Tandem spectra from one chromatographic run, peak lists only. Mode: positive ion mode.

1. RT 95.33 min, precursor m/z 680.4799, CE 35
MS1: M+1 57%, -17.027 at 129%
• 330.240: 221
• 611.509: 293
• 645.487: 169
• 663.249: 999

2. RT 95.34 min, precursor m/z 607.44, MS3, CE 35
• 495.439: 338
• 550.833: 169
• 551.434: 999

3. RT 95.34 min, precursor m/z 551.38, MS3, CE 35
• 495.432: 999

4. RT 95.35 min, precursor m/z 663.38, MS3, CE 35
• 495.338: 141
• 551.293: 640
• 607.390: 999

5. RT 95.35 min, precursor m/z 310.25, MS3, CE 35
• 155.058: 228
• 169.117: 242
• 197.944: 222
• 228.060: 380
• 241.818: 249
• 242.580: 248
• 267.537: 307
• 268.208: 533
• 282.156: 999
• 292.208: 949

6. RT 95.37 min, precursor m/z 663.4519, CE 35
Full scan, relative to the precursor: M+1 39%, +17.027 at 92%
• 495.360: 81
• 551.357: 601
• 607.403: 999
• 645.510: 38

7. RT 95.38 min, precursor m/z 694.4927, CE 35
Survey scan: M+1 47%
• 429.161: 12
• 607.472: 80
• 663.472: 999
• 677.252: 12

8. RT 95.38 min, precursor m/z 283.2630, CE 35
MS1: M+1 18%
• 94.920: 69
• 101.005: 109
• 109.015: 61
• 123.040: 121
• 137.015: 92
• 148.989: 221
• 176.923: 153
• 201.064: 82
• 247.262: 817
• 265.302: 999

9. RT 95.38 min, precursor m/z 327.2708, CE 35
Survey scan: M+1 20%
• 130.059: 21
• 144.061: 21
• 214.121: 67
• 228.062: 59
• 250.260: 46
• 279.168: 190
• 297.099: 284
• 300.273: 20
• 310.275: 999
• 311.232: 51

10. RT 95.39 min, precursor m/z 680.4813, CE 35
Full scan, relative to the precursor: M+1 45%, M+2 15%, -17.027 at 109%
• 509.683: 676
• 567.494: 999
• 622.890: 336
• 664.206: 352

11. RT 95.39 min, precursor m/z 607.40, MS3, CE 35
• 439.418: 11
• 495.306: 313
• 551.340: 999

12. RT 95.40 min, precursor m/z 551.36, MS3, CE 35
• 495.350: 999

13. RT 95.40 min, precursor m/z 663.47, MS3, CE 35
• 495.476: 36
• 551.325: 467
• 552.019: 17
• 607.415: 999

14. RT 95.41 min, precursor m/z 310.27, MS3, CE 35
• 130.069: 129
• 143.050: 173
• 171.055: 121
• 183.938: 219
• 185.065: 195
• 254.164: 442
• 268.190: 403
• 281.151: 277
• 282.238: 999
• 292.182: 577

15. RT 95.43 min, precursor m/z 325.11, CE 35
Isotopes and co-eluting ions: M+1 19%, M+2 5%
• 144.989: 54
• 162.928: 110
• 212.074: 47
• 228.874: 76
• 258.817: 41
• 268.181: 519
• 269.303: 992
• 270.910: 170
• 288.898: 999
• 307.096: 195

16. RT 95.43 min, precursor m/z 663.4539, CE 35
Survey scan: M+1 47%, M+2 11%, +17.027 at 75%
• 495.316: 61
• 550.803: 35
• 551.440: 585
• 607.280: 999
• 607.941: 16
• 616.905: 10
• 627.430: 12

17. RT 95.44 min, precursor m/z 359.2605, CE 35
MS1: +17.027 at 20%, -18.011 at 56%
• 132.985: 11
• 202.203: 12
• 233.226: 15
• 239.233: 18
• 251.196: 347
• 253.297: 12
• 265.299: 171
• 315.283: 66
• 323.243: 34
• 341.269: 999

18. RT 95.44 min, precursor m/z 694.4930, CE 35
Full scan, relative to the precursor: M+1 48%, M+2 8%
• 402.157: 24
• 443.464: 13
• 633.459: 15
• 641.628: 19
• 663.437: 999
• 676.768: 25

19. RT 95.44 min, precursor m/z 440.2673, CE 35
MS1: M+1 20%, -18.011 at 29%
• 137.132: 139
• 222.241: 215
• 266.224: 167
• 295.325: 332
• 353.296: 173
• 391.001: 219
• 396.011: 155
• 405.052: 217
• 412.289: 157
• 422.305: 999

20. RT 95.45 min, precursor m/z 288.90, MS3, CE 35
• 184.286: 380
• 188.950: 730
• 253.080: 840
• 259.167: 999
• 271.298: 432

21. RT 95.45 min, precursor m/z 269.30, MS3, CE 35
• 120.244: 118
• 212.061: 127
• 213.087: 999
• 249.147: 198
• 253.048: 96

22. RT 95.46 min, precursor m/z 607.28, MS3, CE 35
• 495.280: 426
• 551.414: 999

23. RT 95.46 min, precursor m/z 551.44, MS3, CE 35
• 153.984: 68
• 495.335: 999

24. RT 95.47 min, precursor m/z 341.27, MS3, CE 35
• 107.055: 114
• 144.961: 109
• 149.013: 94
• 159.088: 193
• 173.026: 345
• 215.215: 94
• 233.179: 731
• 251.214: 999
• 285.306: 102
• 323.280: 640

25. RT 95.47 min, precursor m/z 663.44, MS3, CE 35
• 495.123: 136
• 551.454: 639
• 607.391: 999

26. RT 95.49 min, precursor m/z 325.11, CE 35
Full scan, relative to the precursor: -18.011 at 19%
• 144.926: 87
• 163.002: 217
• 222.894: 75
• 237.198: 76
• 246.863: 56
• 268.152: 528
• 269.321: 810
• 271.064: 197
• 288.882: 999
• 307.228: 252

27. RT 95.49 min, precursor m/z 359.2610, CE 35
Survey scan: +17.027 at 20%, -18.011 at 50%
• 149.105: 21
• 219.218: 21
• 233.104: 29
• 247.189: 63
• 251.270: 332
• 253.263: 20
• 265.228: 125
• 315.314: 41
• 323.184: 16
• 341.286: 999

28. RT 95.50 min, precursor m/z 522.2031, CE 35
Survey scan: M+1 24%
• 325.049: 413
• 330.274: 184
• 343.379: 400
• 463.245: 139
• 486.851: 819
• 491.771: 98
• 503.557: 346
• 504.480: 999

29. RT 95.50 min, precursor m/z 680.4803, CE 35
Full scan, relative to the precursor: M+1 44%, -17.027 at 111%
• 197.902: 359
• 416.259: 272
• 536.117: 312
• 537.305: 185
• 607.980: 663
• 617.308: 480
• 634.755: 574
• 645.034: 325
• 662.674: 999
• 663.447: 737

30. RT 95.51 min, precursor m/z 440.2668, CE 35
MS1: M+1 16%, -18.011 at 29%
• 149.020: 173
• 165.160: 85
• 215.049: 79
• 261.069: 86
• 328.172: 101
• 394.088: 149
• 404.900: 161
• 409.044: 238
• 422.013: 999
• 422.769: 103

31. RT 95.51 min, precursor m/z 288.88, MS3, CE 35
• 229.240: 484
• 252.989: 999
• 259.359: 940

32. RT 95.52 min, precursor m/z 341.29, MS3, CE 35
• 120.817: 212
• 135.028: 123
• 149.245: 215
• 150.942: 110
• 159.043: 328
• 172.991: 163
• 186.807: 247
• 233.255: 999
• 251.311: 449
• 323.231: 237

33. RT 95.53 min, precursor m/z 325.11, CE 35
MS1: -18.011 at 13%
• 162.913: 170
• 216.941: 56
• 225.036: 41
• 255.918: 43
• 258.928: 176
• 268.170: 505
• 269.174: 735
• 271.158: 149
• 288.845: 999
• 307.086: 276

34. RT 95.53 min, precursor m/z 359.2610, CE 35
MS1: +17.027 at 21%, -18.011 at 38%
• 150.977: 15
• 172.959: 14
• 233.280: 18
• 239.208: 15
• 247.246: 50
• 251.202: 350
• 265.232: 122
• 315.168: 30
• 323.250: 21
• 341.264: 999

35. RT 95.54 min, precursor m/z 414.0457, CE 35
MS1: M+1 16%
• 306.027: 42
• 319.293: 44
• 324.072: 999
• 325.096: 38
• 339.835: 50
• 340.761: 51
• 365.013: 92
• 367.928: 42
• 371.072: 81
• 394.847: 80

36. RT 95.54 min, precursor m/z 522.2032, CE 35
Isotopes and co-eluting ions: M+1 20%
• 249.316: 140
• 324.872: 171
• 343.209: 137
• 403.376: 310
• 450.291: 186
• 452.895: 234
• 469.338: 499
• 486.373: 578
• 491.198: 187
• 504.538: 999

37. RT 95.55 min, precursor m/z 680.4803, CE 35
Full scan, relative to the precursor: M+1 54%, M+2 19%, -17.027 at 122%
• 393.939: 642
• 424.315: 181
• 451.223: 480
• 571.684: 627
• 631.764: 263
• 638.959: 999
• 644.549: 327
• 648.704: 230
• 652.716: 262
• 662.791: 480

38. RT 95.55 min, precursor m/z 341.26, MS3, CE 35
• 135.105: 206
• 137.020: 119
• 159.123: 150
• 172.977: 248
• 229.343: 143
• 233.298: 999
• 235.366: 160
• 247.247: 346
• 251.339: 917
• 323.354: 411

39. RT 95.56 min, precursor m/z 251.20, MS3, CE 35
• 80.909: 821
• 97.202: 337
• 108.953: 416
• 111.014: 370
• 163.264: 999
• 169.144: 655
• 233.059: 993

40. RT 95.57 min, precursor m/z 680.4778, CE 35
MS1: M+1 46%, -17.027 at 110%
• 248.918: 350
• 281.284: 559
• 400.254: 799
• 448.237: 309
• 478.724: 796
• 481.482: 931
• 519.059: 281
• 582.557: 999
• 596.010: 917

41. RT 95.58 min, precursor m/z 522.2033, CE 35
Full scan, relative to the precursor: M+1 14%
• 284.146: 488
• 419.309: 647
• 427.719: 502
• 472.492: 561
• 474.845: 478
• 478.493: 335
• 486.102: 410
• 491.117: 738
• 491.947: 999
• 504.373: 901

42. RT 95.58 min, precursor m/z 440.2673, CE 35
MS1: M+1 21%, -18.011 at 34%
• 221.077: 364
• 281.086: 153
• 282.036: 238
• 296.005: 232
• 301.131: 215
• 310.966: 167
• 325.221: 158
• 396.035: 158
• 404.316: 199
• 422.439: 999

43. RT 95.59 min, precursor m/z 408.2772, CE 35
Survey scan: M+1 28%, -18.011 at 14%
• 191.158: 167
• 221.002: 123
• 239.199: 151
• 265.047: 188
• 341.214: 109
• 357.241: 129
• 358.715: 555
• 378.892: 198
• 390.282: 999
• 391.014: 176

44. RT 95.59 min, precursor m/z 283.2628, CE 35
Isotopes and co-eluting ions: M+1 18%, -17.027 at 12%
• 108.945: 112
• 121.141: 104
• 135.077: 149
• 149.184: 209
• 163.186: 109
• 165.146: 99
• 191.100: 109
• 225.079: 120
• 247.266: 518
• 265.246: 999

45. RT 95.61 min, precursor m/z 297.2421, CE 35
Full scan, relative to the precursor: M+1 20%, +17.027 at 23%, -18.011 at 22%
• 96.956: 11
• 139.109: 40
• 197.042: 81
• 203.083: 37
• 221.073: 21
• 239.255: 90
• 253.242: 18
• 257.180: 16
• 261.220: 19
• 279.145: 999

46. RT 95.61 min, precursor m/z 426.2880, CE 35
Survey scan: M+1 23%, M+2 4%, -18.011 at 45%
• 173.909: 151
• 261.958: 169
• 281.203: 274
• 317.115: 322
• 328.114: 171
• 390.326: 165
• 391.037: 183
• 395.314: 213
• 407.678: 207
• 408.374: 999

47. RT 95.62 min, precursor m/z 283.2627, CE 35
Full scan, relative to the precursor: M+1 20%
• 123.063: 159
• 135.150: 248
• 149.094: 163
• 151.007: 88
• 162.995: 112
• 225.157: 115
• 239.169: 69
• 247.215: 734
• 265.160: 999
• 266.260: 113

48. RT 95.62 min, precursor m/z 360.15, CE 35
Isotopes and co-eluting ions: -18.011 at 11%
• 182.795: 58
• 247.268: 69
• 265.322: 216
• 288.831: 61
• 306.717: 58
• 310.992: 85
• 324.929: 651
• 341.285: 999
• 342.190: 848
• 342.944: 98

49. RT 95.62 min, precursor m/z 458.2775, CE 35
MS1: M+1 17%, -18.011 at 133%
• 283.345: 70
• 346.249: 44
• 347.187: 37
• 365.313: 51
• 399.083: 43
• 409.197: 74
• 414.036: 39
• 439.351: 181
• 440.222: 268
• 441.240: 999

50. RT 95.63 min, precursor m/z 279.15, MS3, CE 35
• 94.961: 203
• 151.161: 83
• 173.113: 68
• 182.948: 388
• 197.049: 53
• 203.384: 54
• 221.222: 999
• 237.238: 264
• 243.104: 117
• 261.234: 119

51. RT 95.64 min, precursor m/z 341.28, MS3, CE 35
• 120.903: 227
• 123.119: 329
• 158.949: 554
• 172.978: 319
• 216.102: 227
• 233.265: 304
• 247.140: 452
• 251.273: 999
• 279.118: 265
• 323.246: 792

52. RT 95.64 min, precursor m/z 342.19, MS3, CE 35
• 149.211: 353
• 159.041: 340
• 163.116: 294
• 166.092: 415
• 173.978: 567
• 234.304: 717
• 244.194: 370
• 251.261: 999
• 252.305: 748
• 324.536: 314

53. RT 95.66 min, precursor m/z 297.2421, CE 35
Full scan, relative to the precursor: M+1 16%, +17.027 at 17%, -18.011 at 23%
• 139.032: 57
• 197.130: 82
• 203.183: 20
• 211.251: 37
• 213.225: 18
• 239.067: 129
• 251.039: 27
• 254.829: 18
• 257.015: 22
• 279.156: 999

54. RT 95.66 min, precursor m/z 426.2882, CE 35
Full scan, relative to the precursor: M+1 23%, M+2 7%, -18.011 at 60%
• 161.120: 174
• 283.049: 123
• 352.184: 245
• 358.894: 127
• 366.154: 184
• 377.005: 196
• 380.758: 192
• 407.727: 719
• 408.390: 999
• 417.356: 205

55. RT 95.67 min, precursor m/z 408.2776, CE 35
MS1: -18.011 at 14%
• 182.978: 186
• 218.931: 222
• 249.229: 323
• 251.026: 313
• 262.168: 276
• 281.175: 332
• 311.157: 565
• 349.104: 999
• 359.019: 383
• 372.847: 981

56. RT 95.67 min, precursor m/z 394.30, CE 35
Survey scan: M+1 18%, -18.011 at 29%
• 142.945: 188
• 181.065: 149
• 249.071: 165
• 250.935: 215
• 283.135: 393
• 345.082: 501
• 358.948: 233
• 363.257: 321
• 376.100: 674
• 376.959: 999

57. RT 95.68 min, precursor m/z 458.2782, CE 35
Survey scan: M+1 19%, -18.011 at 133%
• 230.221: 71
• 355.090: 47
• 386.671: 98
• 393.743: 61
• 408.482: 103
• 422.213: 47
• 427.227: 112
• 439.530: 127
• 440.441: 360
• 441.263: 999

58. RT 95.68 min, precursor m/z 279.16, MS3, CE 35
• 96.889: 61
• 135.001: 82
• 137.221: 72
• 177.194: 76
• 183.112: 181
• 203.173: 286
• 219.146: 86
• 221.226: 999
• 237.218: 292
• 243.101: 62

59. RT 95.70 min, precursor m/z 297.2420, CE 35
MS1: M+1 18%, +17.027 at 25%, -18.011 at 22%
• 138.833: 70
• 197.008: 97
• 211.184: 17
• 221.149: 35
• 233.207: 16
• 239.069: 157
• 253.073: 30
• 255.245: 17
• 261.277: 53
• 279.219: 999

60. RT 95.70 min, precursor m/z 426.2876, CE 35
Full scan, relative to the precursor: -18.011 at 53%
• 168.948: 216
• 173.084: 91
• 255.211: 174
• 264.016: 125
• 321.279: 96
• 336.170: 172
• 348.078: 89
• 355.695: 188
• 408.254: 999
• 409.269: 147

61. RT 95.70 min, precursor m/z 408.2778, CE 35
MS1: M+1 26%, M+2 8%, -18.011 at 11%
• 190.877: 130
• 211.212: 167
• 229.151: 167
• 272.308: 163
• 318.956: 165
• 359.236: 999
• 362.313: 161
• 367.116: 182
• 376.954: 257
• 390.380: 923

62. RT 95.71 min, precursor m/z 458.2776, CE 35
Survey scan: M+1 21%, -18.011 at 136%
• 315.021: 52
• 346.036: 36
• 374.331: 32
• 409.285: 124
• 417.238: 43
• 427.210: 64
• 429.328: 41
• 439.794: 36
• 441.013: 999
• 449.259: 43

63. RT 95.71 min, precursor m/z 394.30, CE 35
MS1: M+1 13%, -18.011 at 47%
• 176.895: 202
• 190.994: 203
• 205.064: 147
• 280.038: 129
• 303.212: 155
• 304.125: 182
• 345.103: 294
• 358.954: 341
• 363.108: 318
• 376.265: 999

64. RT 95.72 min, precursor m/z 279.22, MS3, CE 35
• 94.920: 57
• 96.887: 189
• 123.138: 61
• 136.917: 90
• 183.187: 60
• 203.242: 274
• 221.165: 999
• 237.314: 375
• 243.176: 114
• 261.222: 331

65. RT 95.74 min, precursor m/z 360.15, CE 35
• 162.810: 85
• 198.124: 83
• 251.254: 167
• 252.249: 160
• 265.318: 433
• 324.336: 216
• 325.060: 979
• 332.390: 130
• 341.343: 999
• 342.296: 877

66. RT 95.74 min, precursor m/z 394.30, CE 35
• 238.116: 137
• 240.107: 315
• 264.898: 172
• 268.297: 147
• 276.200: 270
• 319.151: 168
• 345.039: 302
• 353.126: 156
• 363.268: 999
• 376.237: 593

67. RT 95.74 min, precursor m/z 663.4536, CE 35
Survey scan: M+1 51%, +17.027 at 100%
• 496.326: 33
• 551.245: 83
• 552.419: 330
• 576.350: 14
• 578.640: 21
• 579.550: 14
• 607.247: 122
• 608.358: 999
• 637.474: 27
• 647.467: 21

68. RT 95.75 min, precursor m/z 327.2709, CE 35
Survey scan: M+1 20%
• 124.970: 37
• 156.015: 36
• 170.153: 57
• 213.239: 71
• 227.261: 126
• 250.309: 62
• 279.084: 89
• 292.172: 130
• 297.225: 317
• 310.232: 999

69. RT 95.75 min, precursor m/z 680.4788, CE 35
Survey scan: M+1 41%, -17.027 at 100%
• 339.322: 213
• 411.457: 74
• 461.426: 314
• 569.642: 140
• 655.722: 459
• 663.392: 999

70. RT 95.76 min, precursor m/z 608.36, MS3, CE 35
• 495.489: 195
• 496.608: 188
• 551.186: 41
• 552.429: 999

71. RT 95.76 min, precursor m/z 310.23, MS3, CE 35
• 96.917: 135
• 129.066: 224
• 141.008: 241
• 142.989: 125
• 178.407: 168
• 213.374: 92
• 254.311: 270
• 282.000: 999
• 292.592: 339

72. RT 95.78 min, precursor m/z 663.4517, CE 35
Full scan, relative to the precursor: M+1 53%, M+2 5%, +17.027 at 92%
• 495.441: 38
• 551.329: 458
• 607.355: 999
• 645.070: 13

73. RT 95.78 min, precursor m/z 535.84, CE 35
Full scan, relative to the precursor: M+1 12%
• 233.216: 404
• 289.320: 296
• 324.873: 384
• 446.319: 280
• 463.716: 999
• 485.299: 354
• 487.160: 292
• 490.828: 782
• 505.114: 404
• 517.261: 429

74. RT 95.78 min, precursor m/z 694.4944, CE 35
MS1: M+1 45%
• 577.443: 12
• 607.204: 47
• 628.254: 20
• 663.385: 999
• 664.049: 11
• 676.091: 11

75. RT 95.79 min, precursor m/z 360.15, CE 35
• 211.248: 51
• 252.214: 48
• 265.184: 63
• 288.741: 144
• 289.343: 61
• 307.078: 82
• 311.002: 141
• 324.983: 999
• 341.281: 381
• 342.220: 542

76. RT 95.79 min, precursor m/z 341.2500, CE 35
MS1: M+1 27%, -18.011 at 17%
• 120.939: 42
• 130.986: 51
• 142.906: 63
• 169.024: 75
• 193.064: 38
• 194.979: 42
• 210.969: 51
• 247.303: 45
• 299.233: 41
• 323.358: 999

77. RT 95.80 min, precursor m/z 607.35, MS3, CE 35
• 495.353: 364
• 551.423: 999

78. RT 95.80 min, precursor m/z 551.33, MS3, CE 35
• 439.514: 12
• 495.368: 999

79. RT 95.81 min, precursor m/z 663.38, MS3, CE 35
• 495.324: 29
• 551.274: 459
• 607.304: 999

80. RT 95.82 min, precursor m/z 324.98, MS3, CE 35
• 253.092: 838
• 261.473: 999
• 271.157: 612

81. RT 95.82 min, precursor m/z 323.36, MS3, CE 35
• 149.156: 999
• 171.047: 381
• 179.025: 762
• 183.275: 362
• 197.018: 243
• 211.387: 340
• 226.984: 587
• 249.222: 255
• 291.298: 408
• 305.139: 836

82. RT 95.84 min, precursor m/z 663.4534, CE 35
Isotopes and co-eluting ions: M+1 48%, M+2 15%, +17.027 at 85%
• 495.418: 73
• 551.334: 517
• 607.292: 999
• 645.369: 26

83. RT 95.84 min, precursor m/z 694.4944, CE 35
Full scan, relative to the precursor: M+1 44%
• 409.434: 38
• 607.402: 45
• 633.338: 26
• 663.447: 999

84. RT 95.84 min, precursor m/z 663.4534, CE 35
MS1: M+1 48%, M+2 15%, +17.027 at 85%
• 232.094: 20
• 339.392: 12
• 495.873: 14
• 551.487: 182
• 552.361: 336
• 607.264: 151
• 608.360: 999
• 620.392: 13
• 646.200: 31

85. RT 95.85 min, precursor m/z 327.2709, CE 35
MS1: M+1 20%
• 186.060: 44
• 214.242: 79
• 227.260: 76
• 228.209: 43
• 250.223: 98
• 268.181: 49
• 279.212: 126
• 297.139: 179
• 310.213: 999
• 311.164: 68

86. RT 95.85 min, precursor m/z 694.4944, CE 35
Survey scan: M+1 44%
• 313.304: 19
• 327.284: 10
• 405.425: 12
• 608.390: 18
• 664.306: 999

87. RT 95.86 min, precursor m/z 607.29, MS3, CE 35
• 495.272: 227
• 551.306: 999

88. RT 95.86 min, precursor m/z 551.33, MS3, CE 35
• 439.153: 25
• 495.249: 999

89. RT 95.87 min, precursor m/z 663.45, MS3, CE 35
• 551.348: 314
• 607.468: 999

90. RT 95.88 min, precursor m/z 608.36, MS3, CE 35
• 495.227: 66
• 496.380: 234
• 551.364: 293
• 552.320: 999

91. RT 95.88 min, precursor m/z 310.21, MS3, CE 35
• 142.746: 158
• 150.945: 112
• 171.833: 125
• 210.192: 98
• 228.182: 158
• 250.434: 132
• 268.133: 420
• 281.369: 185
• 282.240: 922
• 292.161: 999

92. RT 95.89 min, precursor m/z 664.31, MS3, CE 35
• 501.809: 24
• 552.233: 455
• 607.411: 228
• 608.402: 999

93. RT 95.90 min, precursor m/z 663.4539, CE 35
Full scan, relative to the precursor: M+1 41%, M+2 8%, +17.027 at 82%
• 495.200: 41
• 551.353: 556
• 607.410: 999

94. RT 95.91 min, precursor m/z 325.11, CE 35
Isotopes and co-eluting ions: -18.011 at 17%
• 162.960: 201
• 212.107: 62
• 243.093: 84
• 247.119: 49
• 255.196: 38
• 269.185: 814
• 271.080: 284
• 283.310: 45
• 288.903: 999
• 307.292: 299

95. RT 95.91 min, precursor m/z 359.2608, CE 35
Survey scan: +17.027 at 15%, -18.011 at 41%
• 108.973: 15
• 121.073: 14
• 233.052: 29
• 247.122: 64
• 251.224: 360
• 265.257: 130
• 269.307: 14
• 315.288: 73
• 341.239: 999
• 341.906: 13

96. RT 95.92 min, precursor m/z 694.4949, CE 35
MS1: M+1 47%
• 607.305: 90
• 663.348: 999

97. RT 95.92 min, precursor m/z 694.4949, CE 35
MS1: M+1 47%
• 551.503: 10
• 563.445: 16
• 567.969: 18
• 608.222: 63
• 650.649: 10
• 663.319: 123
• 664.467: 999

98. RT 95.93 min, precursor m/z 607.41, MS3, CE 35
• 495.322: 401
• 495.938: 10
• 551.377: 999

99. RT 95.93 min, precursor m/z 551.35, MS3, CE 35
• 439.413: 31
• 495.306: 999
• 495.944: 47

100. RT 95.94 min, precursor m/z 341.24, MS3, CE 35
• 135.106: 313
• 149.109: 147
• 159.002: 370
• 172.952: 521
• 187.125: 406
• 201.209: 213
• 233.227: 995
• 247.309: 401
• 251.329: 999
• 323.341: 420

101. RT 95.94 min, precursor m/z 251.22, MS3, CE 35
• 94.982: 497
• 96.992: 999
• 98.961: 672
• 107.180: 342
• 109.080: 993
• 111.001: 475
• 121.253: 502
• 123.068: 842
• 149.176: 421
• 176.911: 655

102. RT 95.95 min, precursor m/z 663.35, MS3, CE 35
• 495.396: 71
• 551.314: 636
• 607.373: 999

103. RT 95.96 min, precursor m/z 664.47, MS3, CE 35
• 551.368: 247
• 552.414: 298
• 607.322: 137
• 608.414: 999
• 657.467: 29

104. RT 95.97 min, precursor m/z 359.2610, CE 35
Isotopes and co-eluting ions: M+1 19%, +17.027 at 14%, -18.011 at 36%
• 123.144: 16
• 135.147: 12
• 201.224: 11
• 233.232: 37
• 247.234: 92
• 251.310: 374
• 265.255: 127
• 315.320: 48
• 323.260: 18
• 341.250: 999

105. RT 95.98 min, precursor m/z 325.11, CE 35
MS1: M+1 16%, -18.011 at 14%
• 126.854: 144
• 163.044: 133
• 211.240: 108
• 253.120: 164
• 258.847: 321
• 268.205: 433
• 269.152: 852
• 271.097: 140
• 288.867: 999
• 307.200: 290

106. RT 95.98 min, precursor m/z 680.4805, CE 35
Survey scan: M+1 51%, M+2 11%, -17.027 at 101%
• 270.142: 470
• 362.699: 574
• 544.232: 687
• 602.649: 658
• 622.268: 624
• 634.651: 513
• 635.895: 895
• 645.376: 999
• 650.615: 334
• 662.517: 909

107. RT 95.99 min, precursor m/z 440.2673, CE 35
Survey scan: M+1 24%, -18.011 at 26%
• 208.975: 327
• 235.165: 310
• 265.248: 350
• 281.306: 331
• 312.291: 245
• 365.268: 440
• 384.070: 536
• 391.274: 288
• 401.693: 253
• 421.975: 999

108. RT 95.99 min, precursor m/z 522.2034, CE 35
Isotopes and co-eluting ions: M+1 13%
• 232.910: 185
• 325.009: 161
• 350.414: 225
• 431.526: 194
• 463.274: 361
• 476.279: 141
• 484.371: 207
• 504.407: 999
• 505.095: 507
• 508.409: 168

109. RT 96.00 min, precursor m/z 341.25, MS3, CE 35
• 135.033: 572
• 149.203: 484
• 159.137: 779
• 169.090: 175
• 173.223: 248
• 187.319: 167
• 233.192: 999
• 247.320: 726
• 251.322: 548
• 323.409: 613

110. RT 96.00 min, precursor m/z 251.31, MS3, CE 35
• 94.994: 403
• 97.137: 856
• 108.997: 507
• 121.056: 999
• 124.912: 301
• 135.259: 731
• 149.013: 669
• 191.334: 881
• 195.205: 824
• 233.289: 516

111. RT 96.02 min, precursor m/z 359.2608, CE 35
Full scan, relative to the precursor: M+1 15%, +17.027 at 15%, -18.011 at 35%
• 233.204: 38
• 247.260: 49
• 251.298: 346
• 265.202: 113
• 303.072: 14
• 315.267: 15
• 323.222: 18
• 324.364: 15
• 328.062: 19
• 341.376: 999

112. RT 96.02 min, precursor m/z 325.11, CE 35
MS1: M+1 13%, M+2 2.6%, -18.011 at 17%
• 163.009: 77
• 212.122: 58
• 252.994: 42
• 258.801: 40
• 266.974: 40
• 268.163: 999
• 269.192: 619
• 271.044: 122
• 288.888: 632
• 307.167: 275

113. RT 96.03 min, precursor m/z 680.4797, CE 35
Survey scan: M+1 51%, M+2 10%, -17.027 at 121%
• 210.839: 300
• 344.267: 305
• 429.675: 230
• 498.329: 138
• 606.199: 245
• 608.870: 341
• 639.125: 244
• 644.107: 999

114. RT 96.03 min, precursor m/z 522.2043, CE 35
• 203.023: 174
• 295.243: 294
• 422.420: 608
• 428.187: 136
• 470.476: 265
• 481.532: 244
• 487.143: 292
• 503.519: 999
• 504.325: 292
• 505.302: 589

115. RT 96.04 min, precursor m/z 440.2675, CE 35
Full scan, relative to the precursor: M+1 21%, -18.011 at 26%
• 339.357: 153
• 353.299: 883
• 357.300: 245
• 381.771: 218
• 387.202: 294
• 404.271: 139
• 405.253: 145
• 421.667: 225
• 422.377: 999
• 423.330: 195

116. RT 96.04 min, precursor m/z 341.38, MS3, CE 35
• 134.951: 109
• 149.131: 260
• 159.033: 190
• 173.127: 369
• 187.195: 455
• 201.093: 111
• 233.098: 448
• 247.326: 257
• 251.316: 999
• 323.336: 392

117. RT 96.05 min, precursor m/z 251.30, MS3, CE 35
• 92.945: 482
• 95.148: 641
• 96.715: 999
• 106.996: 795
• 110.916: 179
• 121.083: 529
• 125.098: 257
• 137.014: 160
• 154.673: 179
• 169.179: 351

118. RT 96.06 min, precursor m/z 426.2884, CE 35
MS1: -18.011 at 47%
• 135.086: 176
• 265.026: 121
• 336.031: 104
• 373.241: 96
• 385.250: 140
• 390.318: 276
• 395.218: 156
• 397.371: 95
• 408.330: 999
• 409.309: 108

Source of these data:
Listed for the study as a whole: food metagenome, blank sample
MS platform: LTQ-FT (Thermo Fisher Scientific)
Sample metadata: food: Honey; organism: food metagenome
Title: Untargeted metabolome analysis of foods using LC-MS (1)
